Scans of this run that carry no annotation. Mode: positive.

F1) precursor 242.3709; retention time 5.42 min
88.117/65; 97.105/74; 129.953/75; 131.973/77; 144.178/67; 150.013/96; 156.994/75; 159.978/72; 164.982/75; 198.119/67; 206.102/60; 213.119/98; 215.017/84; 216.083/82; 225.097/100

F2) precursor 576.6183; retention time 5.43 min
133.086/45; 140.061/42; 143.143/45; 166.039/46; 167.187/56; 170.092/51; 177.131/48; 218.103/55; 233.194/100; 249.237/65; 253.147/52; 262.035/48; 321.235/45; 400.197/45; 428.181/40; 444.221/49; 447.250/42; 453.218/46; 460.220/55; 464.233/43; 478.196/43; 482.204/46; 490.207/43; 496.310/46; 499.187/49; 508.280/94; 510.292/46; 540.908/45; 548.226/60; 559.383/94; 560.322/42; 574.270/67

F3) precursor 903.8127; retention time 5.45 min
462.237/100; 463.241/34; 464.234/42; 465.238/14

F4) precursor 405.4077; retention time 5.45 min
109.103/43; 111.041/34; 121.062/39; 130.064/100; 131.046/35; 149.056/61; 157.094/37; 166.080/33; 167.023/35; 184.055/41; 185.035/35; 190.170/36; 190.881/30; 192.101/29; 199.091/32; 202.059/68; 207.171/30; 226.107/34; 240.102/39; 245.129/31; 270.136/37; 280.696/31; 293.136/98; 294.135/31; 338.212/29; 339.084/52; 341.903/39; 365.682/36; 377.097/35; 377.461/34; 379.726/41; 382.702/49; 383.153/35; 396.336/35; 403.182/35; 403.251/44

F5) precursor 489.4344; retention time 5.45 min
142.059/47; 151.114/71; 166.090/45; 191.123/44; 196.087/46; 199.060/50; 201.050/43; 212.081/91; 230.095/100; 232.088/49; 243.133/58; 244.122/53; 244.755/42; 245.113/86; 246.105/44; 248.107/47; 254.127/48; 326.190/44; 421.233/43; 424.185/43; 428.301/49; 430.205/73; 437.271/61; 438.260/50; 455.285/53; 456.313/49; 464.249/53; 468.286/76; 469.289/49; 470.288/75; 471.334/71; 481.274/45; 481.771/46; 486.305/70

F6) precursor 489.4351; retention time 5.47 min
93.075/48; 114.990/40; 155.067/40; 159.113/37; 199.051/88; 217.064/37; 233.098/37; 245.117/100; 261.129/40; 270.142/46; 274.994/46; 288.122/36; 326.202/62; 342.017/41; 365.140/38; 381.169/42; 419.180/47; 426.377/36; 436.256/44; 437.263/46; 439.777/52; 445.286/38; 450.267/44; 454.160/37; 468.282/71; 471.284/55; 471.328/71; 480.243/58; 480.744/66; 481.261/57; 481.748/37; 486.309/51

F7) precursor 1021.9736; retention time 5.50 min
522.295/100; 523.298/36; 524.293/33; 525.293/11

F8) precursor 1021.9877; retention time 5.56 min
522.295/100; 523.297/34; 524.291/36; 525.296/7

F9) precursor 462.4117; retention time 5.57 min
257.950/32; 304.747/30; 311.151/28; 336.005/30; 350.694/28; 403.479/29; 431.165/32; 443.285/37; 451.761/29; 452.309/30; 459.235/70; 459.729/100; 460.227/49; 460.731/61; 460.763/45

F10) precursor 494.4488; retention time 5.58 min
123.085/63; 131.084/59; 142.067/53; 146.058/72; 149.064/53; 161.136/57; 167.062/66; 179.150/66; 205.037/50; 211.122/66; 218.118/58; 220.204/57; 243.117/96; 244.122/72; 245.113/54; 254.133/51; 255.123/62; 262.138/58; 364.689/66; 408.230/57; 410.224/100; 418.871/64; 442.234/51; 447.733/51; 448.221/59; 451.276/62; 457.082/59; 458.290/58; 464.254/89; 465.260/80; 472.270/55; 476.244/53; 489.232/51; 491.256/63; 491.405/74; 491.754/67

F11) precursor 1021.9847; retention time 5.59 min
522.295/100; 523.297/34; 524.293/33; 525.294/11

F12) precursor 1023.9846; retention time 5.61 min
522.294/100; 523.297/38; 524.291/42; 525.293/15; 526.293/4

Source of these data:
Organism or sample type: Cyanobacteria
Acquired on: maXis
Preparation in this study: Cyanobacterial extracts fractionated in 96-well plates, analyzed by LC-ESI-qToF MS/MS on a maXis instrument.
Method: LC-ESI-qToF MS/MS, maXis
Study: Cyanobacteria
